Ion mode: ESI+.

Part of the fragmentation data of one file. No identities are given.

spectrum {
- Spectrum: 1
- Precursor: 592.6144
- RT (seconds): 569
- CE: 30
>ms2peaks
59.061=100
}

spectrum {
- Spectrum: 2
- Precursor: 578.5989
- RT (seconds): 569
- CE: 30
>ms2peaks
59.061=100
112.945=9
141.980=10
209.198=13
209.208=21
210.990=13
256.069=10
281.126=10
353.031=11
440.229=10
534.558=29
}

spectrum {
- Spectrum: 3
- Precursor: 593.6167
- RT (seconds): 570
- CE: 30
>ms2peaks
52.950=2
59.061=100
60.064=5
60.081=2
96.122=2
181.846=2
305.353=2
307.814=2
309.326=13
310.310=49
327.337=4
358.783=2
362.751=2
534.560=4
}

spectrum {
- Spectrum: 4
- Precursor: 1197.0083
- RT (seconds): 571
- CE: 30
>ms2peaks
83.086=2
97.102=2
256.263=2
268.300=8
296.331=14
327.078=8
383.141=13
439.203=16
495.266=36
534.561=100
551.329=16
607.391=14
663.454=48
}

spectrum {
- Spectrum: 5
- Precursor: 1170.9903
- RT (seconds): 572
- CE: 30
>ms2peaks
256.263=6
268.300=2
269.303=1
327.078=7
383.141=11
439.203=13
440.207=1
495.266=28
496.269=2
497.273=1
506.530=4
507.534=5
508.545=100
551.329=13
552.332=1
607.392=10
608.395=1
663.454=30
664.457=3
665.459=1
}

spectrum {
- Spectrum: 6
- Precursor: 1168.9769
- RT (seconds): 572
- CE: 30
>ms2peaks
81.071=1
83.086=4
85.102=2
95.086=2
97.102=3
111.117=1
239.237=2
256.264=4
268.300=32
327.078=12
383.141=20
439.204=23
495.267=43
506.531=100
551.330=20
607.392=15
663.455=45
}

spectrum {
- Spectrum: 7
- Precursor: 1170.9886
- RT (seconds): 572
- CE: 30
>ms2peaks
256.264=7
268.300=6
269.304=4
327.078=9
328.082=2
383.141=14
384.144=2
439.203=16
440.206=3
495.266=30
496.268=5
497.275=2
506.530=11
507.533=14
508.545=100
551.329=14
552.332=3
607.391=10
608.395=2
663.454=29
664.458=7
665.460=5
}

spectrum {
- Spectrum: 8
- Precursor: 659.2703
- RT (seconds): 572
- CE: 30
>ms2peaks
66.022=39
83.925=36
161.999=42
244.990=39
377.419=41
383.183=39
606.355=100
610.007=39
624.364=60
}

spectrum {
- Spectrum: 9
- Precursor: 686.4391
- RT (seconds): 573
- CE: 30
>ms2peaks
61.091=1
191.072=1
217.805=1
234.874=1
490.311=1
504.300=1
542.780=1
668.340=1
671.415=1
686.440=100
}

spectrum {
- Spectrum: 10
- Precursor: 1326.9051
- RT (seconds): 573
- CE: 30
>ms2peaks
251.047=2
307.109=1
327.078=34
328.081=7
383.141=50
384.144=14
439.203=53
440.207=20
495.266=100
496.269=45
551.329=40
552.332=22
607.391=29
608.395=18
663.454=90
664.457=73
}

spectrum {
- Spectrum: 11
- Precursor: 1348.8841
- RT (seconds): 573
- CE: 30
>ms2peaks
440.207=1
441.211=1
496.270=2
497.273=2
498.276=2
553.337=2
664.460=2
665.462=3
666.464=3
667.468=2
685.437=100
686.440=73
1348.887=6
}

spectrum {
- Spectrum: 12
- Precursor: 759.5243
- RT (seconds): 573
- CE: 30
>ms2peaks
54.069=1
67.006=1
75.923=1
78.033=1
97.077=100
105.019=1
115.032=1
148.947=1
331.059=1
387.022=1
612.278=1
696.035=1
706.390=2
724.402=17
}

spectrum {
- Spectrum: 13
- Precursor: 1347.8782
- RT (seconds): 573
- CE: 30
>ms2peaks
384.144=3
385.147=2
439.204=2
440.207=4
441.210=3
495.267=4
496.270=7
497.273=6
498.276=3
552.333=4
553.336=5
554.339=3
608.396=2
609.398=3
610.402=2
663.455=2
664.459=9
665.462=13
666.465=10
667.468=4
685.437=100
1347.885=5
}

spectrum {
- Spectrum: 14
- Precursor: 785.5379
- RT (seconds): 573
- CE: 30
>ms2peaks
118.114=1
123.092=100
124.837=1
287.725=1
}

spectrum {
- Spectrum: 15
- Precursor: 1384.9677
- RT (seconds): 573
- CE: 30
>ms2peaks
112.952=2
115.997=1
181.962=2
243.928=1
267.295=1
283.002=2
302.014=2
314.886=1
327.078=12
383.141=23
399.212=2
439.204=36
449.875=2
495.267=42
551.330=27
607.391=16
627.696=2
663.455=30
721.507=7
722.528=100
729.683=2
1337.884=2
}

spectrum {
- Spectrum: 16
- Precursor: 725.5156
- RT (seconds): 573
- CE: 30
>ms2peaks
57.071=2
59.061=100
60.058=5
60.065=15
60.082=23
61.085=4
74.935=2
120.986=1
161.109=2
384.145=3
385.149=2
389.164=2
440.203=2
442.213=2
496.268=2
497.272=5
498.276=3
553.336=2
554.340=2
664.456=2
665.456=2
666.467=10
}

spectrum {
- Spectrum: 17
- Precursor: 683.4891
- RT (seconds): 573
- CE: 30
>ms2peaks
57.071=8
58.074=2
74.050=3
327.078=3
328.082=9
329.084=7
383.142=3
384.145=10
385.147=15
386.152=7
440.207=9
441.211=18
442.213=14
496.270=14
497.273=36
498.276=38
552.330=4
553.337=12
554.339=20
609.398=8
610.401=24
666.465=100
}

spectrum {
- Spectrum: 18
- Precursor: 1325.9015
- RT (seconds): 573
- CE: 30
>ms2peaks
327.078=16
383.141=24
439.204=30
495.266=68
551.329=31
607.392=26
663.455=100
}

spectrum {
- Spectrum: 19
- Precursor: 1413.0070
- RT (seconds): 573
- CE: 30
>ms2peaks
98.967=2
122.907=2
159.161=2
164.170=2
177.197=2
199.063=2
223.757=2
227.969=2
237.732=2
348.200=2
383.141=5
439.202=10
495.267=16
551.328=13
570.689=2
607.392=7
663.456=17
750.561=100
1312.563=2
}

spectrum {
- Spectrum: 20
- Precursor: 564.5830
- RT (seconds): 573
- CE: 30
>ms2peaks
59.061=100
}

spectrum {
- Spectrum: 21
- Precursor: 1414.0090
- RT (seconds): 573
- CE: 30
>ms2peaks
171.031=9
281.154=8
383.140=16
417.124=8
439.202=29
461.862=8
495.266=31
496.268=10
551.328=24
560.916=8
595.151=8
607.391=12
608.399=8
627.846=8
663.453=26
664.457=14
750.561=100
751.566=100
871.749=8
955.590=8
1194.845=9
1314.064=9
}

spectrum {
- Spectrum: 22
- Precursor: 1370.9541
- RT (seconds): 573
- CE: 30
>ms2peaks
246.007=2
327.079=12
383.141=30
384.145=2
439.204=44
440.207=3
495.267=78
496.269=8
551.282=3
551.330=61
552.334=6
607.393=36
608.393=3
663.456=78
664.457=11
665.462=5
707.494=13
708.513=100
853.957=2
}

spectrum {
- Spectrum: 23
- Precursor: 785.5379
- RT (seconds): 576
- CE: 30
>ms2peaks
71.880=2
86.967=2
123.092=100
165.825=2
222.908=2
261.835=2
409.909=2
574.071=2
644.997=2
767.367=3
}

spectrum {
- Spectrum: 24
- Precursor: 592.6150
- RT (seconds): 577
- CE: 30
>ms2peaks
56.918=1
59.061=100
60.064=2
184.829=1
197.244=2
205.828=1
209.199=2
209.208=2
388.134=1
448.855=1
462.695=1
483.040=1
534.350=1
}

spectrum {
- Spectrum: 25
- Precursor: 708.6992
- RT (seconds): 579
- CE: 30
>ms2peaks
55.029=4
57.071=15
59.021=1
59.061=100
81.880=1
149.183=1
327.078=31
383.112=2
383.140=49
384.144=2
439.203=53
495.223=2
495.266=95
496.269=4
497.270=2
551.329=44
607.391=33
608.392=2
663.454=100
664.456=3
665.458=4
}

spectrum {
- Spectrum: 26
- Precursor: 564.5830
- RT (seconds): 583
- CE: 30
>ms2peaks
59.061=100
64.059=5
108.028=5
115.972=4
314.377=5
372.385=5
386.775=5
420.816=6
472.370=5
529.492=5
}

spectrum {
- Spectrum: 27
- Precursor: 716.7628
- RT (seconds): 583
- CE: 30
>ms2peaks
54.927=100
56.046=82
59.061=87
89.060=93
95.009=81
103.142=100
112.920=85
113.915=81
168.997=96
243.165=81
606.487=95
}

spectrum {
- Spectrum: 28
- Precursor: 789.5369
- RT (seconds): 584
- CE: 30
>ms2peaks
59.061=100
125.108=1
126.128=5
153.080=1
166.879=1
297.292=1
329.352=1
405.481=1
754.432=5
}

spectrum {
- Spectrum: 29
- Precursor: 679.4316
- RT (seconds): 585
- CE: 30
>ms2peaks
57.071=18
59.061=8
63.033=2
89.096=2
249.013=6
305.075=5
323.086=4
337.777=2
343.055=40
360.378=2
379.151=2
399.118=28
425.008=2
455.180=38
511.243=100
511.287=3
567.259=3
567.306=49
623.367=17
642.243=2
661.416=3
679.432=4
}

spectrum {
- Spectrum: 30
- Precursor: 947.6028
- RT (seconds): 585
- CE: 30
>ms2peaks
68.965=72
112.850=71
173.152=64
246.777=69
678.697=73
726.604=68
755.282=81
947.606=100
}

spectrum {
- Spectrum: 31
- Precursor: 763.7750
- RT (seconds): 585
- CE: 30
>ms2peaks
59.061=100
73.028=3
100.113=12
101.071=3
101.108=4
109.042=2
170.038=3
184.133=9
187.831=3
217.888=3
270.315=7
276.938=3
705.722=30
749.143=3
759.793=3
763.774=4
}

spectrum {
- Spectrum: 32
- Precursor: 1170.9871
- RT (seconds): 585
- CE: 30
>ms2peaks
209.203=3
256.263=7
268.300=3
269.302=1
307.860=1
327.078=9
373.889=1
383.141=13
439.203=17
440.206=1
495.266=28
496.269=2
506.529=4
507.534=6
508.545=100
551.328=12
607.391=9
663.453=32
664.454=2
665.458=2
706.654=1
1127.226=1
}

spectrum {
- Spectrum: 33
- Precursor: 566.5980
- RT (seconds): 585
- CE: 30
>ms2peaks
59.061=100
282.278=2
283.283=2
310.311=2
311.314=2
}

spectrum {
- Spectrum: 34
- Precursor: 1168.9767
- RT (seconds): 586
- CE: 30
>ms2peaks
81.070=2
82.066=2
83.086=5
85.102=2
95.086=2
125.133=2
256.263=5
268.300=34
322.937=2
327.078=14
346.724=2
356.978=2
381.135=2
383.140=18
439.203=22
495.266=41
506.530=100
551.329=18
607.391=16
663.454=48
1037.069=2
1094.132=2
}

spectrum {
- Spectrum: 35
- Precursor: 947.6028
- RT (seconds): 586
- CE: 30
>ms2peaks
124.960=35
209.204=100
216.816=38
222.050=38
253.765=37
304.375=43
539.054=48
682.260=46
713.878=47
738.865=38
767.551=41
}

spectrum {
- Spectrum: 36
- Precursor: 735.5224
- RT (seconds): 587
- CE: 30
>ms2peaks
59.061=100
73.077=2
735.519=1
}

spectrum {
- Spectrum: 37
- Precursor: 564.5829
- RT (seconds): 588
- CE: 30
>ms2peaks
59.061=100
}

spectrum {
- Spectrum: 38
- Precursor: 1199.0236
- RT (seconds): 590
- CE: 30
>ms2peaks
256.263=6
327.078=5
383.140=11
439.203=13
495.266=27
536.577=100
551.328=11
607.391=9
663.454=28
}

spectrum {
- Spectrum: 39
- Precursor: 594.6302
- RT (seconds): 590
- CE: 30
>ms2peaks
59.061=100
60.081=1
310.310=2
311.314=2
}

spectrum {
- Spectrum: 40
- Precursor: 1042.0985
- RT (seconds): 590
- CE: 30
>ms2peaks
83.086=2
85.102=2
97.102=2
134.141=1
209.201=2
209.210=1
256.264=8
268.300=16
284.296=1
506.486=1
506.530=63
506.574=2
535.564=1
536.577=100
537.578=2
}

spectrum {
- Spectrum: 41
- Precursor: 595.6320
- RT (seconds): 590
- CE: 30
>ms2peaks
59.061=100
65.904=1
209.207=2
282.278=1
536.578=1
}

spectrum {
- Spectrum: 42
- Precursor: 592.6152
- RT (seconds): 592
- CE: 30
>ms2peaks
59.061=100
60.065=1
72.912=1
89.076=1
171.978=1
181.071=1
201.225=1
260.299=1
285.765=1
289.836=1
336.962=1
387.854=1
407.101=1
411.208=1
437.419=1
534.355=2
}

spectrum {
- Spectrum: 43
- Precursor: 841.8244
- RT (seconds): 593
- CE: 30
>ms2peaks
59.061=100
66.066=3
233.109=3
346.160=3
370.721=3
386.003=3
410.499=4
454.762=3
631.120=3
676.773=4
783.765=10
}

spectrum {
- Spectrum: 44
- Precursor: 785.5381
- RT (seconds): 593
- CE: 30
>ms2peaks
59.061=10
106.866=2
110.110=2
123.092=100
151.039=2
209.208=4
218.269=2
249.217=3
268.024=3
337.672=2
376.947=3
377.679=3
415.018=3
436.652=2
463.723=2
496.400=3
767.370=9
}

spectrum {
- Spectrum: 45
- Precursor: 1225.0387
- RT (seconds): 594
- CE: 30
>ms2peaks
85.102=2
97.101=2
256.263=4
258.290=1
268.301=1
324.362=22
327.078=10
383.141=18
439.203=24
495.266=40
495.307=2
551.329=18
562.592=100
596.680=1
607.391=15
663.454=45
697.829=1
756.839=1
791.601=1
800.456=1
}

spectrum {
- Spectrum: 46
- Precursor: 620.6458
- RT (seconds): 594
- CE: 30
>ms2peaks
59.061=100
209.205=1
303.497=2
}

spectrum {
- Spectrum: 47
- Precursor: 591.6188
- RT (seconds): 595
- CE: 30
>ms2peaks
59.009=2
59.061=100
71.086=5
88.076=4
88.113=56
95.086=3
151.160=2
151.999=2
188.106=2
206.837=2
266.284=6
272.179=2
354.013=2
477.132=2
504.514=15
533.352=11
}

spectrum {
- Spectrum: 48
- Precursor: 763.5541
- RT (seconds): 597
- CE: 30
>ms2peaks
59.061=100
90.060=1
99.092=1
100.087=2
100.112=2
101.108=2
145.136=1
212.054=1
401.740=1
437.812=1
593.972=1
657.426=1
761.189=1
}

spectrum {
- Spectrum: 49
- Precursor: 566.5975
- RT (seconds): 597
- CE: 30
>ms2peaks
57.071=4
59.061=100
97.048=3
213.072=3
218.163=3
227.008=3
281.295=7
282.279=16
283.282=19
297.698=4
309.324=3
310.310=18
310.328=4
311.314=19
333.102=4
}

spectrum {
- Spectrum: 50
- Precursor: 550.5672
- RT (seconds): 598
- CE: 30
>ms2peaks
59.061=100
70.029=12
156.028=12
182.889=11
195.093=15
256.264=17
282.326=15
}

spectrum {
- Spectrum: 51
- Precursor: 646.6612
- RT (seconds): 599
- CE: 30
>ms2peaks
59.061=100
115.146=2
130.930=2
252.841=2
253.213=2
325.373=2
337.378=2
367.785=3
393.768=2
421.154=3
432.676=3
446.025=2
532.807=3
611.274=7
}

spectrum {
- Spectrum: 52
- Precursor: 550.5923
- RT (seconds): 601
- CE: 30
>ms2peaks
52.005=3
57.070=4
88.076=5
209.202=6
256.174=3
256.264=11
259.086=3
311.930=3
366.850=3
550.592=100
}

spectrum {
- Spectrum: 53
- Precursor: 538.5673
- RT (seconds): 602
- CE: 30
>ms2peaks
59.061=100
281.295=11
282.279=50
282.298=14
283.282=51
299.305=6
300.309=10
321.116=4
384.389=4
493.940=4
}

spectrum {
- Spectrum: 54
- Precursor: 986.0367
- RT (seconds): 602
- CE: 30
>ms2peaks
69.071=2
71.086=2
81.070=1
83.086=3
85.102=2
88.076=1
97.102=2
120.126=1
239.237=1
256.263=9
268.300=18
480.514=100
481.516=1
506.530=60
}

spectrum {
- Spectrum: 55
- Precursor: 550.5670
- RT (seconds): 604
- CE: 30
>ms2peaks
108.009=54
209.201=100
256.264=72
344.145=61
489.324=58
536.462=57
}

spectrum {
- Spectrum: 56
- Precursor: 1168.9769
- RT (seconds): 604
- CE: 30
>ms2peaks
81.070=1
83.086=3
85.102=2
95.086=1
97.102=3
111.117=1
239.237=2
256.263=4
268.300=32
327.078=10
383.141=18
439.203=24
495.266=48
506.530=100
551.329=22
607.391=16
663.454=42
}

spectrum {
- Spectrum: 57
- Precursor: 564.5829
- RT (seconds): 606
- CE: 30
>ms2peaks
59.061=100
303.507=2
}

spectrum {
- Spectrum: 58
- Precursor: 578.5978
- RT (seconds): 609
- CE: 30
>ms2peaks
59.061=100
379.053=4
419.254=4
426.680=5
497.989=4
533.841=4
545.671=4
}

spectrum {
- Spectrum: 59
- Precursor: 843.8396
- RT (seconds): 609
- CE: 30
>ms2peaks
59.061=100
86.097=4
162.012=4
165.121=3
166.111=3
184.073=7
287.685=4
500.826=4
528.561=4
708.270=4
785.783=17
}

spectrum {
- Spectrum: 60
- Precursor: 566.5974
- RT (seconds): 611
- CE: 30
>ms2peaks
59.061=100
282.280=2
283.283=2
310.311=2
311.313=2
}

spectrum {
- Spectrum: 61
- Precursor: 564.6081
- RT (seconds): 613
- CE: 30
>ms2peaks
57.071=3
59.061=43
69.071=1
71.086=2
74.061=1
85.102=1
88.076=2
102.092=1
141.149=1
141.154=1
202.256=1
209.205=1
256.264=9
326.094=1
425.751=1
564.608=100
}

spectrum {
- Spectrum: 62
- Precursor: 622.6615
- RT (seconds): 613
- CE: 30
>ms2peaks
59.061=100
}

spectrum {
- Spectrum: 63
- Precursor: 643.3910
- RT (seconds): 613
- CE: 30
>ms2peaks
59.061=100
88.108=39
106.036=44
155.135=40
385.366=37
600.793=41
}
